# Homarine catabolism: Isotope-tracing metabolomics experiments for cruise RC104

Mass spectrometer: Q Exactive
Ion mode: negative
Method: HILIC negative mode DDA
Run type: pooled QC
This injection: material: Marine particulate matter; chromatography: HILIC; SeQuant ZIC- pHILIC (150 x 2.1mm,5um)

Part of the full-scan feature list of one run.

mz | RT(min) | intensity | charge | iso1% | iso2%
186.0775 | 2.06 | 3.8e4 | - | - | -
163.0615 | 2.06 | 3.5e4 | - | - | -
93.0081 | 2.06 | 2.4e4 | - | - | -
193.0498 | 2.06 | 2.4e4 | - | - | -
175.0616 | 2.06 | 2.3e4 | - | - | -
111.0438 | 2.06 | 2.3e4 | - | - | -
153.0546 | 2.06 | 2.0e4 | - | - | -
146.0712 | 2.06 | 2.0e4 | - | - | -
165.0547 | 2.06 | 1.8e4 | - | - | -
135.0664 | 2.06 | 1.3e4 | - | - | -
123.0187 | 2.06 | 1.3e4 | - | - | -
152.0454 | 2.06 | 1.2e4 | - | - | -
61.9919 | 2.08 | 1.3e4 | - | - | -
156.9953 | 2.08 | 1.3e4 | - | - | -
301.2016 | 2.10 | 3.7e4 | - | - | -
241.0712 | 2.10 | 3.0e4 | - | - | -
287.1286 | 2.10 | 1.7e4 | - | - | -
101.9794 | 2.10 | 1.6e4 | - | - | -
376.1325 | 2.10 | 1.6e4 | - | - | -
175.0965 | 2.10 | 1.3e4 | - | - | -
123.0803 | 2.10 | 1.3e4 | - | - | -
62.9928 | 2.10 | 1.3e4 | - | - | -
193.1072 | 2.12 | 4.6e4 | - | - | -
514.3238 | 2.12 | 3.3e4 | - | - | -
208.0751 | 2.12 | 2.0e4 | - | - | -
105.0544 | 2.15 | 3.0e4 | - | - | -
173.0068 | 2.15 | 1.7e4 | - | - | -
189.1122 | 2.15 | 1.3e4 | - | - | -
305.1238 | 2.17 | 5.6e4 | - | - | -
338.2445 | 2.17 | 5.1e4 | - | - | -
179.0539 | 2.17 | 2.1e4 | - | - | -
294.1789 | 2.17 | 1.8e4 | - | - | -
96.9343 | 2.17 | 1.6e4 | - | - | -
61.0095 | 2.17 | 1.3e4 | - | - | -
61.9916 | 2.17 | 1.3e4 | - | - | -
330.2030 | 2.17 | 1.3e4 | - | - | -
299.1860 | 2.19 | 3.7e4 | - | - | -
379.1152 | 2.19 | 2.5e4 | - | - | -
451.3283 | 2.19 | 2.3e4 | - | - | -
121.0282 | 2.21 | 5.5e4 | - | - | -
213.0429 | 2.21 | 3.4e4 | - | - | -
95.9843 | 2.21 | 1.4e4 | - | - | -
211.2787 | 2.24 | 5.3e4 | - | - | -
138.0185 | 2.24 | 4.9e4 | - | - | -
163.0390 | 2.24 | 2.9e4 | - | - | -
113.0595 | 2.24 | 2.2e4 | - | - | -
431.1736 | 2.24 | 2.1e4 | - | - | -
224.9845 | 2.26 | 4.5e4 | - | - | -
401.2399 | 2.26 | 3.9e4 | - | - | -
273.0646 | 2.26 | 1.8e4 | - | - | -
250.0362 | 2.26 | 1.7e4 | - | - | -
194.9049 | 2.26 | 1.3e4 | - | - | -
337.3301 | 2.26 | 1.2e4 | - | - | -
181.0861 | 2.28 | 5.3e4 | - | - | -
93.0000 | 2.28 | 5.1e4 | - | - | -
214.1438 | 2.28 | 4.0e4 | - | - | -
159.0651 | 2.28 | 3.5e4 | - | - | -
172.0145 | 2.28 | 2.1e4 | - | - | -
221.0813 | 2.28 | 1.2e4 | - | - | -
135.0439 | 2.30 | 8.9e4 | - | - | -
245.1025 | 2.30 | 7.4e4 | - | - | -
74.9894 | 2.30 | 6.2e4 | - | - | -
149.0960 | 2.30 | 2.9e4 | - | - | -
291.1082 | 2.30 | 2.0e4 | - | - | -
158.9553 | 2.30 | 1.6e4 | - | - | -
173.1173 | 2.32 | 8.0e4 | - | - | -
217.1072 | 2.32 | 2.9e4 | - | - | -
497.1690 | 2.32 | 2.2e4 | - | - | -
169.0495 | 2.32 | 2.1e4 | - | - | -
160.0506 | 2.32 | 1.8e4 | - | - | -
215.0552 | 2.32 | 1.5e4 | - | - | -
422.2057 | 2.32 | 1.5e4 | - | - | -
117.0445 | 2.32 | 1.3e4 | - | - | -
115.0388 | 2.35 | 8.2e4 | - | - | -
293.1503 | 2.35 | 4.0e4 | - | - | -
351.1292 | 2.35 | 3.8e4 | - | - | -
97.0282 | 2.35 | 2.0e4 | - | - | -
141.0182 | 2.35 | 1.8e4 | - | - | -
148.9998 | 2.35 | 1.7e4 | - | - | -
316.1875 | 2.35 | 1.6e4 | - | - | -
109.0646 | 2.35 | 1.6e4 | - | - | -
185.0810 | 2.37 | 5.9e4 | - | - | -
92.0203 | 2.37 | 4.9e4 | - | - | -
227.1395 | 2.37 | 3.9e4 | - | - | -
161.0808 | 2.37 | 3.8e4 | - | - | -
215.0918 | 2.37 | 3.5e4 | - | - | -
383.2069 | 2.37 | 3.2e4 | - | - | -
211.0968 | 2.37 | 3.1e4 | - | - | -
339.1806 | 2.37 | 2.9e4 | - | - | -
238.1273 | 2.37 | 2.7e4 | - | - | -
243.0869 | 2.37 | 2.3e4 | - | - | -
316.1252 | 2.37 | 2.2e4 | - | - | -
355.1757 | 2.37 | 2.1e4 | - | - | -
259.0820 | 2.37 | 1.9e4 | - | - | -
132.8666 | 2.37 | 1.9e4 | - | - | -
357.2139 | 2.37 | 1.8e4 | - | - | -
175.0014 | 2.37 | 1.5e4 | - | - | -
169.0132 | 2.37 | 1.3e4 | - | - | -
253.1439 | 2.37 | 1.2e4 | - | - | -
153.0311 | 2.39 | 9.7e4 | - | - | -
